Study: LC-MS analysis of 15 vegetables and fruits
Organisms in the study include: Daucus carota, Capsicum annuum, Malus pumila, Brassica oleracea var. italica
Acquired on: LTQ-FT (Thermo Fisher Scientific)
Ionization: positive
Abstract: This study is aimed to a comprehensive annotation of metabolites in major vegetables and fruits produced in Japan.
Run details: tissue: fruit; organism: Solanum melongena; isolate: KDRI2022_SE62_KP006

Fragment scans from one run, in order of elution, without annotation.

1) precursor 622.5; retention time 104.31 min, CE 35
x = [573.4, 587.3, 295.1, 605.3, 604.4, 591.5, 277.1, 563.4, 293.1, 562.2, 345.3, 296.3, 555.2, 569.3, 369.0, 401.5, 603.2, 387.3, 552.9, 572.2, 348.4, 283.2];
ab = [1000, 891, 760, 640, 608, 513, 455, 349, 268, 216, 209, 204, 198, 189, 173, 135, 129, 126, 112, 111, 101, 101];

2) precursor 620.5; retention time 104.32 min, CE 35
x = [571.4, 602.3, 295.2, 553.5, 277.3, 275.3, 399.4, 585.3, 589.2, 561.3, 535.4, 259.2, 279.2];
ab = [1000, 340, 272, 258, 180, 167, 118, 60, 55, 53, 52, 44, 35];

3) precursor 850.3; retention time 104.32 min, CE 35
x = [800.5, 814.5, 607.5, 818.4, 716.7, 850.4, 498.4, 772.4, 804.9, 767.7, 805.5, 831.8, 782.7, 660.8, 325.2, 790.3, 399.1, 321.6, 355.1, 473.3, 786.8, 479.2];
ab = [1000, 715, 677, 634, 545, 516, 481, 460, 422, 417, 411, 411, 395, 379, 365, 363, 333, 331, 305, 301, 294, 285];

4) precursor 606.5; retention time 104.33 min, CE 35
x = [547.3, 546.2, 588.6, 548.4, 579.3, 575.1, 539.2, 556.7, 589.4, 587.9, 557.5, 195.0, 525.4, 574.1, 519.4, 295.2, 225.0, 430.6, 448.6, 531.6, 543.6, 286.7];
ab = [1000, 486, 359, 246, 201, 117, 114, 108, 92, 91, 87, 84, 82, 80, 78, 75, 72, 68, 64, 64, 59, 59];

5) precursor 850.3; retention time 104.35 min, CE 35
x = [355.0, 831.4, 800.7, 833.2, 539.5, 832.2, 649.3, 608.1, 590.2, 769.7, 545.4, 791.7, 805.8, 613.3, 573.3, 654.1, 675.3, 635.0, 393.6, 806.8, 429.0, 812.4];
ab = [1000, 745, 614, 416, 397, 397, 314, 313, 284, 282, 276, 255, 244, 237, 223, 207, 202, 199, 194, 188, 180, 171];

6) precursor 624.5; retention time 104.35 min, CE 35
x = [589.2, 606.5, 607.2, 295.2, 575.4, 557.4, 593.3, 561.4, 592.4, 566.4, 564.6, 536.2, 333.4, 277.3, 578.4, 528.8, 276.7, 417.1, 419.4, 521.3, 511.5, 574.3];
ab = [1000, 680, 586, 512, 260, 226, 201, 184, 118, 110, 86, 83, 81, 79, 77, 70, 69, 69, 67, 66, 63, 63];

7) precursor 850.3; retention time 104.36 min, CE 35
x = [801.4, 832.5, 787.4, 765.4, 759.5, 725.5, 704.8, 805.0, 783.5, 755.6, 807.8, 723.5, 769.5, 693.8, 790.6, 520.3, 747.7, 541.5, 850.6, 749.4, 451.4, 560.6];
ab = [1000, 765, 524, 498, 431, 414, 384, 355, 353, 313, 307, 303, 279, 265, 252, 251, 231, 220, 219, 208, 207, 200];

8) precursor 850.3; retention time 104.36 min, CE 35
x = [833.4, 579.0, 802.4, 491.2, 615.5, 638.2, 355.3, 742.7, 335.1, 720.8, 754.1, 493.5, 764.4, 514.5, 666.8, 777.6, 756.9, 714.6, 525.8, 784.6, 806.4, 798.7];
ab = [1000, 870, 824, 788, 746, 738, 674, 593, 568, 567, 566, 543, 540, 539, 525, 515, 510, 502, 500, 494, 483, 462];

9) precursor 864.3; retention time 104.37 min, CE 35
x = [355.1, 281.1, 267.1, 429.1, 444.9, 371.0, 341.1, 325.1, 251.0, 502.8, 265.1, 814.1, 845.4, 415.1, 576.7, 518.8, 831.3, 249.0, 269.0, 814.7, 778.9, 817.6];
ab = [1000, 434, 309, 213, 201, 198, 174, 144, 129, 110, 108, 105, 85, 78, 67, 67, 63, 60, 57, 51, 47, 47];

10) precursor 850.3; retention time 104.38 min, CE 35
x = [355.2, 814.4, 831.3, 782.5, 527.4, 818.7, 595.5, 575.4, 745.3, 602.5, 792.0, 539.3, 367.1, 429.1, 800.9, 563.3, 742.6, 565.5, 506.1, 682.1, 573.6, 832.0];
ab = [1000, 540, 496, 456, 424, 346, 296, 294, 291, 290, 280, 257, 256, 251, 247, 243, 239, 239, 233, 233, 223, 220];

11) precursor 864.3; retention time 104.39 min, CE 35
x = [355.1, 371.0, 445.1, 281.0, 429.0, 341.1, 267.0, 503.0, 251.0, 814.6, 325.1, 846.0, 248.9, 327.1, 265.0, 297.0, 803.3, 796.6, 691.6, 569.3, 518.9, 832.4];
ab = [1000, 474, 392, 326, 318, 282, 194, 193, 179, 106, 105, 98, 83, 69, 69, 61, 57, 49, 40, 37, 36, 33];

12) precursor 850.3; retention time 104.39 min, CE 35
x = [783.6, 801.4, 833.3, 819.4, 571.3, 741.7, 765.6, 355.3, 356.0, 789.9, 692.0, 820.6, 733.5, 767.1, 279.3, 816.1, 814.7, 383.1, 787.4, 723.4, 792.9, 734.6];
ab = [1000, 646, 510, 293, 286, 265, 263, 237, 193, 189, 180, 175, 175, 172, 172, 154, 153, 136, 136, 134, 130, 124];

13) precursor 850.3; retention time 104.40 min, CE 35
x = [313.3, 766.5, 612.8, 459.3, 721.4, 507.0, 676.5, 369.9, 791.3, 644.1, 646.5, 802.6, 493.3, 664.7, 605.3, 819.4, 297.1, 341.2, 795.0, 784.7, 748.0, 663.5];
ab = [1000, 882, 872, 854, 820, 795, 792, 771, 770, 766, 738, 697, 696, 633, 598, 593, 561, 555, 532, 528, 503, 500];

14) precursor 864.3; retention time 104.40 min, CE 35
x = [355.0, 356.0, 281.1, 370.9, 341.1, 266.9, 444.8, 815.6, 445.9, 429.0, 430.1, 502.8, 282.0, 250.9, 372.0, 267.9, 252.0, 518.8, 847.8, 342.1, 297.0, 248.9];
ab = [1000, 456, 384, 304, 292, 281, 257, 233, 211, 208, 198, 171, 149, 113, 105, 101, 98, 88, 82, 81, 81, 73];

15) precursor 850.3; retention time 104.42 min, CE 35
x = [801.5, 815.2, 765.8, 783.1, 773.4, 783.7, 819.4, 755.6, 679.6, 747.5, 832.6, 833.6, 739.8, 543.7, 460.4, 356.1, 776.7, 762.7, 340.8, 687.4, 604.1, 761.6];
ab = [1000, 771, 699, 682, 599, 508, 468, 453, 423, 410, 356, 344, 317, 251, 248, 247, 213, 211, 211, 210, 200, 199];

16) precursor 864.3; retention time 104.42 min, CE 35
x = [355.0, 281.0, 370.8, 429.0, 502.9, 445.0, 267.1, 341.0, 846.7, 519.0, 576.8, 325.0, 251.0, 845.5, 814.6, 296.9, 647.3, 264.8, 326.8, 655.3, 775.4];
ab = [1000, 491, 446, 361, 218, 211, 211, 192, 137, 125, 100, 88, 80, 79, 70, 66, 43, 38, 36, 32, 31];

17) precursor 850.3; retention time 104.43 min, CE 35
x = [784.3, 578.5, 777.5, 730.3, 833.5, 525.4, 774.3, 816.5, 664.4, 805.5, 663.6, 697.3, 355.0, 342.7, 411.1, 353.3, 770.5, 433.2, 766.8, 635.5, 778.3, 296.8];
ab = [1000, 614, 521, 415, 390, 326, 295, 282, 278, 276, 274, 270, 262, 247, 242, 235, 225, 213, 207, 205, 205, 196];

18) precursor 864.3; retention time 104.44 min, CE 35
x = [355.0, 281.1, 356.1, 370.9, 341.0, 342.1, 429.0, 266.9, 372.1, 445.9, 503.2, 444.9, 430.1, 251.0, 504.0, 814.6, 282.0, 815.6, 296.9, 268.1, 415.1, 298.6];
ab = [1000, 576, 509, 435, 375, 271, 268, 235, 225, 219, 187, 145, 138, 132, 130, 110, 103, 86, 85, 82, 80, 66];

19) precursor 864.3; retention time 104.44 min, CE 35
x = [355.1, 356.0, 281.1, 371.0, 357.0, 372.0, 283.0, 267.0, 429.0, 447.0, 431.1, 340.9, 444.9, 430.0, 446.0, 503.9, 372.9, 282.1, 343.0, 342.0, 325.0, 805.5];
ab = [1000, 853, 747, 485, 479, 402, 390, 388, 368, 357, 305, 284, 271, 216, 195, 176, 174, 168, 160, 152, 148, 113];

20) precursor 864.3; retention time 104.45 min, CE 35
x = [355.1, 281.0, 370.9, 341.0, 356.1, 429.1, 267.0, 445.0, 372.0, 430.0, 282.1, 815.5, 446.0, 503.0, 324.9, 251.0, 415.0, 297.0, 846.7, 814.5, 342.0, 268.2];
ab = [1000, 505, 372, 322, 316, 312, 305, 188, 157, 157, 136, 135, 125, 114, 104, 101, 91, 84, 79, 78, 71, 62];

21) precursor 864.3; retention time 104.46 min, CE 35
x = [355.1, 356.1, 281.1, 267.0, 357.1, 372.0, 341.1, 444.9, 370.8, 282.0, 342.1, 250.9, 815.5, 283.0, 446.1, 373.1, 296.9, 429.1, 430.0, 431.1, 343.0, 269.0];
ab = [1000, 875, 758, 422, 350, 341, 339, 336, 297, 292, 230, 222, 194, 192, 188, 176, 174, 172, 166, 161, 155, 146];

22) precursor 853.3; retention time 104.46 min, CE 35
x = [785.5, 803.4, 817.4, 738.2, 787.5, 767.7, 824.7, 615.5, 549.7, 651.3, 611.3, 753.9, 763.1, 834.5, 526.1, 265.2, 505.0, 669.8, 809.5, 295.4, 475.3, 836.1];
ab = [1000, 751, 553, 516, 489, 421, 373, 371, 367, 351, 337, 329, 320, 312, 289, 267, 253, 249, 241, 233, 216, 216];

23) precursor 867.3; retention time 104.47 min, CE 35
x = [355.1, 282.0, 357.0, 358.1, 817.7, 356.2, 341.1, 371.1, 267.0, 372.1, 816.4, 267.9, 444.9, 283.1, 281.0, 432.3, 373.2, 431.1, 781.4, 327.1, 447.0, 849.0];
ab = [1000, 829, 634, 623, 604, 535, 471, 461, 418, 398, 395, 341, 330, 327, 323, 315, 306, 262, 242, 212, 205, 193];

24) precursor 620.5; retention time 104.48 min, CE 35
x = [571.4, 295.1, 553.6, 602.2, 277.1, 275.3, 293.2, 399.4, 589.3, 535.4, 517.4, 561.4, 385.4, 603.3, 585.5, 259.2, 471.4];
ab = [1000, 429, 295, 245, 244, 240, 159, 109, 92, 54, 47, 46, 40, 40, 36, 34, 31];

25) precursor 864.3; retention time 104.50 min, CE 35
x = [355.0, 356.0, 281.0, 357.1, 267.0, 370.9, 445.9, 282.0, 444.9, 341.1, 447.0, 268.1, 371.9, 429.0, 502.9, 431.1, 430.0, 343.0, 815.8, 342.0, 504.1, 283.1];
ab = [1000, 464, 421, 354, 256, 249, 244, 234, 231, 226, 177, 170, 165, 158, 158, 157, 125, 121, 121, 118, 115, 110];

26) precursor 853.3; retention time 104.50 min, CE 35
x = [808.4, 803.2, 785.6, 629.4, 821.1, 715.2, 403.2, 764.2, 755.5, 806.5, 835.7, 795.7, 545.4, 531.6, 559.5, 563.5, 586.5, 683.4, 355.0, 591.4, 609.3, 550.5];
ab = [1000, 993, 917, 875, 805, 689, 666, 651, 649, 626, 623, 607, 603, 588, 579, 562, 521, 521, 496, 451, 444, 427];

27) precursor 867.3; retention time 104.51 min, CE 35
x = [355.0, 356.0, 357.1, 281.1, 817.5, 267.0, 431.0, 371.0, 373.0, 372.1, 341.1, 447.1, 430.0, 429.1, 282.1, 343.1, 848.6, 358.0, 327.0, 444.9, 269.0, 283.2];
ab = [1000, 784, 764, 679, 612, 581, 481, 462, 420, 357, 353, 349, 342, 335, 318, 308, 293, 290, 272, 251, 229, 216];

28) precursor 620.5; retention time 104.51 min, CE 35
x = [571.4, 553.5, 277.1, 293.1, 295.3, 275.2, 602.4, 399.4, 561.3, 535.4, 385.4, 570.5, 589.3, 603.3, 601.8, 358.4, 279.3, 517.4, 340.3, 291.4];
ab = [1000, 400, 320, 286, 274, 218, 195, 125, 82, 67, 61, 58, 53, 52, 47, 47, 38, 33, 32, 32];

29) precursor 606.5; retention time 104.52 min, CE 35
x = [547.4, 588.4, 557.3, 546.6, 589.2, 570.7, 519.3, 579.4, 574.8, 571.4, 548.3, 478.2, 569.6, 560.3, 461.5, 313.4, 458.4, 359.0, 533.3, 539.3, 250.9, 417.1];
ab = [1000, 405, 173, 153, 145, 131, 124, 107, 103, 73, 70, 64, 62, 59, 52, 50, 50, 47, 45, 43, 41, 36];

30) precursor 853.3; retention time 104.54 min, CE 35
x = [785.4, 725.6, 753.7, 767.5, 803.6, 834.2, 821.3, 589.5, 816.2, 355.2, 731.3, 793.5, 667.8, 437.0, 570.7, 753.0, 696.4, 356.2, 685.5, 853.6, 512.6, 648.1];
ab = [1000, 798, 781, 720, 671, 481, 401, 378, 364, 354, 321, 320, 303, 302, 293, 279, 267, 265, 253, 246, 244, 240];

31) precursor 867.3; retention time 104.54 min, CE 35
x = [355.0, 357.1, 356.1, 281.0, 817.5, 370.8, 282.1, 358.1, 267.2, 341.1, 431.0, 448.1, 429.9, 429.0, 444.9, 373.1, 269.0, 283.1, 372.2, 342.1, 374.0, 506.0];
ab = [1000, 839, 729, 653, 624, 442, 423, 393, 368, 353, 323, 304, 302, 301, 271, 267, 259, 253, 237, 204, 203, 195];

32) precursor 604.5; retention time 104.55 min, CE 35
x = [291.1, 569.4, 586.6, 551.5, 587.5, 568.6, 309.2, 301.0, 327.4, 545.7, 585.5, 555.3, 533.3, 459.3, 489.0, 277.3, 261.2, 471.5, 397.0, 492.1, 515.5, 562.6];
ab = [1000, 939, 519, 372, 339, 256, 223, 174, 150, 120, 109, 91, 77, 69, 67, 65, 62, 59, 48, 47, 46, 44];

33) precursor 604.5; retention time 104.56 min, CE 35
x = [547.3, 588.4, 589.3, 575.3, 570.7, 571.4, 574.3, 539.2, 561.3, 557.3, 519.4, 525.0, 548.4, 292.3, 209.3, 579.4, 457.3, 518.8, 346.3, 489.1, 546.4, 543.2];
ab = [1000, 310, 205, 197, 181, 160, 134, 107, 107, 94, 90, 87, 87, 78, 71, 65, 62, 56, 56, 55, 53, 51];

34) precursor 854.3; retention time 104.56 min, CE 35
x = [835.7, 737.3, 804.7, 822.4, 491.2, 504.9, 571.4, 486.5, 594.4, 795.6, 649.3, 708.2, 836.6, 763.5, 710.6, 545.1, 701.7, 347.5, 585.7, 599.6, 616.8, 718.4];
ab = [1000, 482, 413, 360, 352, 351, 340, 311, 257, 256, 251, 249, 238, 229, 223, 212, 205, 204, 201, 201, 200, 194];

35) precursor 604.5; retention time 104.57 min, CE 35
x = [569.4, 291.2, 587.5, 586.6, 551.4, 301.2, 545.4, 309.3, 527.2, 568.6, 585.6, 555.3, 327.2, 273.2, 517.4, 404.5, 212.9, 530.2, 515.5, 471.3, 277.4, 275.3];
ab = [1000, 813, 486, 425, 276, 144, 134, 121, 120, 107, 102, 99, 82, 79, 73, 57, 53, 53, 52, 49, 49, 47];

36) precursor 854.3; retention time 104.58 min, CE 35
x = [723.4, 803.6, 270.9, 768.5, 507.1, 835.8, 521.6, 383.0, 796.7, 807.6, 653.6, 406.6, 779.3, 289.9, 786.4, 817.4, 567.3, 732.1, 297.0, 655.2, 733.6, 708.4];
ab = [1000, 818, 709, 661, 619, 570, 555, 544, 534, 507, 469, 459, 424, 396, 391, 388, 383, 359, 354, 346, 297, 291];

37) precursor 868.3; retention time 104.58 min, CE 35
x = [357.0, 283.0, 355.9, 446.9, 359.0, 266.9, 355.0, 281.1, 446.0, 371.4, 431.0, 268.1, 430.2, 282.1, 818.5, 357.9, 343.0, 269.0, 432.3, 327.1, 372.3, 301.6];
ab = [1000, 584, 481, 431, 408, 397, 370, 349, 322, 319, 299, 286, 280, 242, 240, 233, 198, 190, 182, 180, 175, 164];

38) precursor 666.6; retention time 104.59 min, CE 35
x = [617.3, 648.5, 585.4, 599.5, 305.2, 603.1, 635.4, 295.2, 610.5, 323.2, 634.8, 649.3, 277.1, 581.4, 575.4, 207.1, 501.4, 447.2, 293.5, 211.1, 631.3, 567.3];
ab = [1000, 419, 403, 373, 365, 337, 285, 224, 205, 179, 161, 159, 155, 144, 119, 107, 99, 99, 89, 86, 84, 83];

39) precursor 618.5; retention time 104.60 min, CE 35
x = [291.3, 295.2, 277.2, 587.3, 569.5, 551.5, 293.2, 273.3, 275.2, 533.5, 309.3, 515.4, 600.5, 568.8, 599.6];
ab = [1000, 841, 386, 371, 325, 229, 191, 148, 111, 109, 57, 38, 36, 35, 34];

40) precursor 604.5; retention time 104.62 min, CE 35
x = [569.4, 291.2, 586.5, 587.4, 551.3, 301.2, 293.0, 195.1, 533.6, 558.4, 561.4, 537.0, 545.6, 546.4, 309.2, 327.2, 555.1, 480.3, 528.8, 279.5, 547.8, 604.7];
ab = [1000, 771, 595, 369, 306, 238, 141, 132, 123, 113, 112, 110, 108, 99, 92, 88, 82, 78, 77, 74, 61, 60];

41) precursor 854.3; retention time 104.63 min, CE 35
x = [835.5, 786.6, 724.4, 479.3, 808.2, 348.1, 458.2, 633.4, 329.0, 265.2, 447.3, 836.9, 821.5, 307.4, 781.4, 530.8, 721.7, 504.6, 643.3, 418.4, 585.1, 804.3];
ab = [1000, 609, 468, 412, 357, 354, 329, 308, 299, 295, 283, 259, 257, 257, 255, 255, 249, 246, 246, 246, 237, 237];

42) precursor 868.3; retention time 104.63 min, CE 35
x = [357.0, 372.8, 818.4, 446.9, 358.0, 341.0, 356.0, 268.6, 343.0, 355.0, 280.9, 283.0, 282.1, 431.9, 359.0, 371.8, 266.6, 430.0, 370.9, 430.8, 849.5, 342.1];
ab = [1000, 584, 469, 376, 365, 350, 349, 336, 318, 314, 296, 287, 238, 233, 213, 205, 200, 190, 187, 178, 170, 168];

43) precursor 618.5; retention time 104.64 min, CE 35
x = [291.2, 295.1, 569.3, 587.4, 277.1, 293.2, 551.5, 275.1, 586.8, 273.2, 533.4, 309.2, 257.3, 515.4, 489.4, 383.3, 255.2];
ab = [1000, 894, 426, 400, 348, 271, 239, 189, 122, 117, 84, 80, 44, 42, 35, 34, 33];

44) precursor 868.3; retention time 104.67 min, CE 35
x = [355.1, 357.0, 447.1, 358.1, 431.2, 355.9, 281.1, 445.1, 343.0, 269.1, 370.9, 283.0, 267.1, 818.0, 446.3, 850.1, 326.9, 372.1, 374.2, 818.7, 373.0, 359.0];
ab = [1000, 870, 552, 519, 462, 457, 411, 391, 374, 373, 369, 366, 366, 360, 348, 337, 335, 300, 285, 269, 266, 254];

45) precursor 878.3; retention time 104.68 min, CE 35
x = [624.9, 859.9, 817.8, 700.5, 860.9, 846.8, 810.7, 309.5, 693.4, 752.4, 531.3, 775.8, 833.7, 278.1, 832.7, 713.2, 576.4, 645.6, 310.2, 842.1, 469.4, 559.6];
ab = [1000, 950, 712, 644, 608, 566, 520, 519, 466, 456, 428, 389, 388, 376, 365, 360, 304, 278, 268, 258, 257, 257];

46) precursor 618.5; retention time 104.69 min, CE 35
x = [295.1, 291.2, 587.1, 293.2, 277.2, 275.2, 569.3, 551.4, 600.3, 273.2, 309.2, 533.5, 259.3, 371.5];
ab = [1000, 554, 540, 468, 465, 341, 262, 141, 93, 92, 63, 46, 38, 31];

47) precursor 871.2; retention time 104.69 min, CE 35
x = [852.3, 853.5, 283.1, 357.9, 357.1, 361.3, 783.7, 825.1, 451.2, 377.5, 827.8, 447.6, 613.6, 813.7, 373.1, 671.6, 434.1, 544.9, 389.5, 330.1, 420.4, 356.1];
ab = [1000, 991, 888, 659, 560, 537, 453, 438, 409, 391, 364, 354, 351, 336, 325, 315, 313, 313, 310, 303, 285, 266];

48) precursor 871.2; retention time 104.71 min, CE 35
x = [853.5, 433.3, 798.6, 267.0, 357.9, 739.4, 781.4, 355.0, 283.1, 852.7, 597.3, 507.0, 343.3, 357.0, 449.7, 613.7, 373.7, 561.4, 456.2, 825.8, 443.1, 431.9];
ab = [1000, 941, 863, 741, 735, 677, 644, 640, 612, 571, 562, 542, 535, 531, 529, 513, 500, 494, 445, 435, 430, 427];

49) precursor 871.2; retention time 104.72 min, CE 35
x = [795.2, 587.1, 853.9, 825.7, 529.8, 871.5, 813.4, 539.2, 599.4, 811.7, 835.8, 554.6, 822.6, 288.9, 560.4, 741.3, 385.5, 475.6, 374.0, 582.3, 575.6, 329.3];
ab = [1000, 728, 676, 516, 490, 484, 480, 436, 413, 395, 387, 380, 378, 360, 331, 304, 280, 269, 250, 250, 248, 243];

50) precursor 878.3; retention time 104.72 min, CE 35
x = [859.5, 877.9, 759.3, 817.8, 828.5, 648.2, 729.7, 860.5, 687.8, 309.4, 456.2, 633.7, 314.9, 601.5, 407.6, 431.6, 380.4, 283.2, 355.4, 815.4, 842.9, 596.3];
ab = [1000, 890, 847, 696, 628, 558, 531, 516, 513, 500, 461, 445, 434, 411, 381, 370, 331, 324, 292, 291, 281, 268];

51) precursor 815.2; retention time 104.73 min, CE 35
x = [755.9, 796.6, 467.3, 815.2, 702.2, 419.1, 428.5, 772.0, 608.6, 573.1, 601.4, 733.6, 461.6, 699.4, 291.3, 543.5, 684.3, 433.3, 371.0, 281.1, 561.1, 459.3];
ab = [1000, 960, 807, 803, 737, 717, 708, 665, 563, 556, 504, 499, 496, 433, 432, 391, 363, 348, 317, 298, 256, 245];

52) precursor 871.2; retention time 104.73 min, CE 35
x = [812.6, 855.4, 854.6, 684.1, 828.6, 583.1, 408.2, 815.0, 773.6, 732.8, 433.4, 527.6, 649.7, 308.2, 391.0, 357.1, 830.5, 666.3, 785.6, 681.3, 566.3, 634.5];
ab = [1000, 648, 547, 298, 221, 214, 193, 185, 184, 180, 171, 167, 167, 156, 154, 149, 136, 135, 134, 123, 122, 118];

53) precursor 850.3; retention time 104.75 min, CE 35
x = [717.6, 605.2, 513.3, 822.7, 832.6, 747.4, 806.3, 654.6, 635.4, 297.2, 790.2, 355.0, 763.7, 607.5, 731.6, 751.7, 531.5, 517.2, 507.4, 476.3, 282.3, 585.4];
ab = [1000, 817, 748, 644, 521, 485, 484, 477, 449, 438, 396, 371, 368, 367, 346, 341, 307, 289, 277, 259, 250, 250];

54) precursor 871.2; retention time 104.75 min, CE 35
x = [357.0, 434.0, 358.3, 853.8, 285.0, 709.1, 327.3, 535.6, 282.3, 790.0, 356.3, 372.9, 423.3, 557.6, 452.1, 431.1, 517.4, 527.3, 440.4, 370.8, 267.2, 779.3];
ab = [1000, 580, 456, 396, 396, 376, 369, 307, 303, 294, 286, 280, 273, 260, 233, 217, 216, 206, 203, 201, 199, 194];

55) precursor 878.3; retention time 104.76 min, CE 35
x = [791.7, 859.3, 833.4, 746.5, 354.9, 787.8, 860.9, 860.3, 491.9, 645.7, 363.2, 822.0, 657.2, 841.9, 733.5, 531.7, 688.9, 631.4, 676.6, 587.8, 787.1, 607.7];
ab = [1000, 878, 877, 755, 733, 689, 634, 605, 582, 577, 506, 458, 435, 430, 429, 400, 396, 388, 387, 383, 382, 380];

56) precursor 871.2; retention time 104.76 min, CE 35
x = [854.6, 855.7, 768.7, 364.0, 828.7, 727.5, 373.0, 841.2, 537.4, 371.2, 351.2, 514.4, 748.6, 664.8, 769.4, 437.2, 815.7, 450.0, 684.5, 726.4, 623.2, 666.3];
ab = [1000, 984, 607, 493, 476, 425, 378, 351, 341, 332, 326, 319, 316, 301, 293, 288, 270, 264, 255, 234, 233, 203];

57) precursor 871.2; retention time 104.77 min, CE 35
x = [853.8, 357.2, 741.4, 852.9, 507.9, 769.8, 684.8, 772.4, 533.5, 811.4, 593.4, 663.2, 322.1, 363.0, 797.5, 591.4, 364.2, 385.1, 433.4, 670.7, 839.6, 501.5];
ab = [1000, 777, 691, 504, 452, 407, 396, 368, 337, 330, 327, 327, 321, 302, 301, 290, 261, 260, 260, 255, 245, 243];

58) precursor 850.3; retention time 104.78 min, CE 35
x = [775.5, 789.2, 832.3, 818.1, 552.0, 301.0, 833.7, 494.4, 717.4, 814.3, 705.5, 759.7, 649.7, 765.0, 482.3, 760.5, 601.2, 774.8, 384.4, 700.9, 834.9, 803.8];
ab = [1000, 747, 747, 595, 590, 581, 579, 577, 568, 543, 500, 495, 473, 472, 463, 433, 422, 413, 391, 329, 327, 286];

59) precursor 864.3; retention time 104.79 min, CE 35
x = [355.0, 341.1, 371.2, 267.0, 444.9, 429.1, 281.1, 370.6, 251.0, 325.0, 814.9, 502.8, 285.0, 327.0, 846.0, 797.6, 448.3, 519.0, 415.1, 553.6, 408.5, 774.3];
ab = [1000, 464, 405, 345, 322, 306, 301, 239, 184, 145, 141, 130, 108, 107, 106, 91, 75, 71, 65, 62, 53, 51];

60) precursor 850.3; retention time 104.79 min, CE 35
x = [801.5, 783.4, 577.2, 755.6, 335.1, 437.1, 355.0, 615.5, 764.5, 393.3, 355.9, 318.8, 785.6, 787.8, 293.3, 529.7, 557.4, 666.3, 690.6, 819.3, 719.4, 686.7];
ab = [1000, 556, 542, 538, 475, 468, 435, 422, 416, 414, 386, 376, 362, 360, 356, 338, 310, 307, 296, 281, 270, 248];

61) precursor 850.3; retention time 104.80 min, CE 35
x = [833.8, 802.6, 429.2, 798.7, 697.7, 343.1, 543.1, 521.4, 356.0, 815.5, 777.5, 785.0, 505.6, 603.9, 545.0, 789.9, 821.7, 767.1, 634.5, 593.6, 321.4, 786.5];
ab = [1000, 713, 444, 412, 373, 372, 367, 327, 314, 303, 303, 295, 281, 257, 250, 238, 225, 213, 207, 195, 193, 190];

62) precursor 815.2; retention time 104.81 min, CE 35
x = [796.7, 797.6, 413.1, 752.7, 476.5, 754.2, 680.1, 518.4, 519.7, 704.8, 741.1, 684.8, 501.3, 521.3, 727.7, 624.5, 768.2, 353.2, 645.8, 612.1, 627.5, 710.3];
ab = [1000, 894, 805, 664, 439, 424, 411, 393, 355, 329, 326, 309, 296, 296, 286, 261, 261, 225, 225, 219, 217, 217];

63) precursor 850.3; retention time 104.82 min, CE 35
x = [419.8, 463.2, 663.5, 831.6, 832.4, 703.5, 790.6, 676.6, 355.0, 701.7, 620.4, 803.8, 635.4, 341.2, 661.6, 571.3, 660.6, 749.5, 677.9, 786.9, 643.7, 378.8];
ab = [1000, 985, 892, 874, 874, 822, 697, 690, 629, 530, 530, 525, 518, 515, 484, 458, 448, 445, 442, 442, 373, 337];
